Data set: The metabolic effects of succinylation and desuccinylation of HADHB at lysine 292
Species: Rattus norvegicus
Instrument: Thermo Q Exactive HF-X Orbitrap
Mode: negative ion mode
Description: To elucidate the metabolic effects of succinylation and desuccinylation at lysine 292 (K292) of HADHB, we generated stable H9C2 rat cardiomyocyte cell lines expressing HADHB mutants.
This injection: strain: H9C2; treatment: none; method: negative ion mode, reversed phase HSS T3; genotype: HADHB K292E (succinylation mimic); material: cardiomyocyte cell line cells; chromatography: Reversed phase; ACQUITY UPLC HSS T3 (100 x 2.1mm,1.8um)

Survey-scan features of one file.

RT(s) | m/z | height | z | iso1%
422 | 329.269 | 1.7e6 | - | -
422 | 351.184 | 1.0e6 | - | -
422 | 700.522 | 8.2e5 | - | -
422 | 85.003 | 6.4e5 | - | -
422 | 124.051 | 5.3e5 | - | -
422 | 109.982 | 5.0e5 | - | -
422 | 173.081 | 4.2e5 | - | -
422 | 225.062 | 4.3e6 | - | -
422 | 243.195 | 2.5e6 | 1 | 18
422 | 423.073 | 2.1e6 | - | -
422 | 211.170 | 1.4e6 | - | -
422 | 387.097 | 1.3e6 | - | -
422 | 150.007 | 1.2e6 | - | -
422 | 357.077 | 1.2e6 | - | -
422 | 281.211 | 6.1e5 | - | -
422 | 353.269 | 4.4e5 | - | -
422 | 93.000 | 3.8e5 | - | -
423 | 474.283 | 5.0e6 | 1 | 19
423 | 432.278 | 4.4e6 | 1 | 23
423 | 527.027 | 2.1e6 | 1 | 49
423 | 90.009 | 1.6e6 | - | -
423 | 109.039 | 1.5e6 | - | -
423 | 464.312 | 1.3e6 | - | -
423 | 348.898 | 1.2e6 | - | -
423 | 151.005 | 1.0e6 | - | -
423 | 136.963 | 1.0e6 | - | -
423 | 91.029 | 9.6e5 | - | -
423 | 201.956 | 9.3e5 | - | -
423 | 285.116 | 9.2e5 | - | -
423 | 528.270 | 8.7e5 | - | -
423 | 425.070 | 8.4e5 | - | -
423 | 691.103 | 8.3e5 | - | -
423 | 357.302 | 8.0e5 | - | -
423 | 100.003 | 7.0e5 | - | -
423 | 96.008 | 5.6e5 | - | -
423 | 251.111 | 5.5e5 | - | -
423 | 103.039 | 5.5e5 | - | -
423 | 83.000 | 4.8e5 | - | -
423 | 860.560 | 4.6e5 | - | -
423 | 848.453 | 4.5e5 | - | -
423 | 140.993 | 4.3e5 | - | -
423 | 273.206 | 3.9e5 | - | -
423 | 94.003 | 3.8e5 | - | -
424 | 244.984 | 4.2e6 | - | -
424 | 132.899 | 3.5e6 | - | -
424 | 180.989 | 2.0e6 | - | -
424 | 795.514 | 1.7e6 | - | -
424 | 820.521 | 1.7e6 | - | -
424 | 115.003 | 1.7e6 | - | -
424 | 481.255 | 1.4e6 | - | -
424 | 259.191 | 1.3e6 | - | -
424 | 107.984 | 1.1e6 | - | -
424 | 287.222 | 9.7e5 | - | -
424 | 407.255 | 9.4e5 | - | -
424 | 437.264 | 8.2e5 | - | -
424 | 511.301 | 8.1e5 | - | -
424 | 294.981 | 8.1e5 | - | -
424 | 188.951 | 7.7e5 | - | -
424 | 278.185 | 7.6e5 | - | -
424 | 85.028 | 7.4e5 | - | -
424 | 275.168 | 7.1e5 | - | -
424 | 334.205 | 6.5e5 | - | -
424 | 75.008 | 5.5e5 | - | -
424 | 822.531 | 5.4e5 | - | -
424 | 719.489 | 5.4e5 | - | -
424 | 138.970 | 5.4e5 | - | -
424 | 743.484 | 5.3e5 | - | -
424 | 141.923 | 5.3e5 | - | -
424 | 157.013 | 5.3e5 | - | -
424 | 197.020 | 5.0e5 | - | -
424 | 376.037 | 4.5e5 | - | -
425 | 372.302 | 4.2e6 | 1 | 21
425 | 94.980 | 2.3e6 | - | -
425 | 103.002 | 1.9e6 | - | -
425 | 316.935 | 1.1e6 | - | -
425 | 505.050 | 9.1e5 | - | -
425 | 601.045 | 8.8e5 | - | -
425 | 409.311 | 8.0e5 | - | -
425 | 372.160 | 8.0e5 | - | -
425 | 797.526 | 7.0e5 | - | -
425 | 114.948 | 4.3e5 | - | -
425 | 418.298 | 4.3e5 | - | -
425 | 130.992 | 4.2e5 | - | -
425 | 369.300 | 4.0e5 | - | -
425 | 137.986 | 3.7e5 | - | -
425 | 319.194 | 3.2e6 | - | -
425 | 156.944 | 2.8e6 | - | -
425 | 257.211 | 2.1e6 | - | -
425 | 183.004 | 1.6e6 | - | -
425 | 133.013 | 1.6e6 | - | -
425 | 139.943 | 9.8e5 | - | -
425 | 444.314 | 7.3e5 | - | -
425 | 721.492 | 6.2e5 | - | -
425 | 138.889 | 6.1e5 | - | -
425 | 190.948 | 6.1e5 | - | -
425 | 112.998 | 5.7e5 | - | -
425 | 506.051 | 5.5e5 | - | -
426 | 129.018 | 2.8e6 | - | -
426 | 135.970 | 1.8e6 | - | -
426 | 350.897 | 1.7e6 | - | -
426 | 160.936 | 1.7e6 | - | -
426 | 381.140 | 1.2e6 | - | -
426 | 390.268 | 9.7e5 | - | -
426 | 352.894 | 8.9e5 | - | -
426 | 384.275 | 7.8e5 | - | -
426 | 552.272 | 5.4e5 | - | -
426 | 559.036 | 5.2e5 | - | -
426 | 396.348 | 5.2e5 | - | -
426 | 77.791 | 5.1e5 | - | -
426 | 122.975 | 5.0e5 | - | -
426 | 523.062 | 4.9e5 | - | -
426 | 124.954 | 4.0e5 | - | -
426 | 817.502 | 4.0e5 | - | -
427 | 361.187 | 4.6e6 | 1 | 25
427 | 263.165 | 3.3e6 | - | -
427 | 130.040 | 2.6e6 | - | -
427 | 477.341 | 2.3e6 | - | -
427 | 157.051 | 1.9e6 | - | -
427 | 120.056 | 1.8e6 | - | -
427 | 118.040 | 1.7e6 | - | -
427 | 132.055 | 1.6e6 | - | -
427 | 109.040 | 1.5e6 | - | -
427 | 92.024 | 1.5e6 | - | -
427 | 134.035 | 1.1e6 | - | -
427 | 159.066 | 1.0e6 | - | -
427 | 323.170 | 9.7e5 | - | -
427 | 148.051 | 9.2e5 | - | -
427 | 348.220 | 8.8e5 | - | -
427 | 738.504 | 4.6e5 | - | -
427 | 282.994 | 4.4e5 | - | -
427 | 725.535 | 3.9e5 | - | -
428 | 313.165 | 1.8e6 | - | -
428 | 107.024 | 8.5e5 | - | -
428 | 334.165 | 7.0e5 | - | -
428 | 367.197 | 6.4e5 | - | -
428 | 235.133 | 6.2e5 | - | -
428 | 125.023 | 4.8e5 | - | -
428 | 307.158 | 4.6e5 | - | -
428 | 327.254 | 4.7e6 | 1 | 19
428 | 307.121 | 3.3e6 | 1 | 25
428 | 509.019 | 1.6e6 | - | -
428 | 463.280 | 1.2e6 | - | -
428 | 413.035 | 9.6e5 | - | -
428 | 406.948 | 9.0e5 | - | -
428 | 411.038 | 7.2e5 | - | -
428 | 408.947 | 7.0e5 | - | -
428 | 183.012 | 5.4e5 | - | -
428 | 399.289 | 5.2e5 | - | -
428 | 87.003 | 4.0e5 | - | -
428 | 672.500 | 3.7e5 | - | -
429 | 388.153 | 1.9e6 | - | -
429 | 314.252 | 1.7e6 | - | -
429 | 341.270 | 1.5e6 | - | -
429 | 601.053 | 9.3e5 | - | -
429 | 700.532 | 7.8e5 | - | -
429 | 360.220 | 5.5e5 | - | -
429 | 384.184 | 5.1e5 | - | -
429 | 433.011 | 4.4e5 | - | -
430 | 335.237 | 1.4e6 | - | -
430 | 418.296 | 9.0e5 | - | -
430 | 413.139 | 8.6e5 | - | -
430 | 657.489 | 8.0e5 | - | -
430 | 382.904 | 5.9e5 | - | -
430 | 314.167 | 4.6e5 | - | -
430 | 492.347 | 3.9e5 | - | -
431 | 431.150 | 5.3e6 | 1 | 30
431 | 760.643 | 3.5e6 | 1 | 55
431 | 415.292 | 2.8e6 | - | -
431 | 759.642 | 2.3e6 | - | -
431 | 425.320 | 1.9e6 | - | -
431 | 416.299 | 1.8e6 | - | -
431 | 573.088 | 1.7e6 | 1 | 44
431 | 426.324 | 1.7e6 | - | -
431 | 795.520 | 1.3e6 | 1 | 61
431 | 776.552 | 1.1e6 | - | -
431 | 769.501 | 9.9e5 | 1 | 45
431 | 555.273 | 9.5e5 | - | -
431 | 491.341 | 6.5e5 | - | -
431 | 342.266 | 5.4e5 | - | -
431 | 277.147 | 4.8e5 | - | -
431 | 94.828 | 4.8e5 | - | -
431 | 679.576 | 4.6e5 | - | -
431 | 423.195 | 4.0e5 | - | -
431 | 572.484 | 3.2e6 | 1 | 46
431 | 299.203 | 2.8e6 | 1 | 24
431 | 225.185 | 2.5e6 | 1 | 20
431 | 417.129 | 2.2e6 | - | -
431 | 378.309 | 1.0e6 | - | -
431 | 450.298 | 8.9e5 | - | -
431 | 484.273 | 6.6e5 | - | -
431 | 507.273 | 5.3e5 | - | -
432 | 572.477 | 3.0e6 | 1 | 49
432 | 480.310 | 1.7e6 | 1 | 29
432 | 333.220 | 1.5e6 | - | -
432 | 281.122 | 1.4e6 | - | -
432 | 371.281 | 1.1e6 | - | -
432 | 793.502 | 1.0e6 | 1 | 47
432 | 599.498 | 8.6e5 | - | -
432 | 321.173 | 8.6e5 | - | -
432 | 677.564 | 7.2e5 | 1 | 65
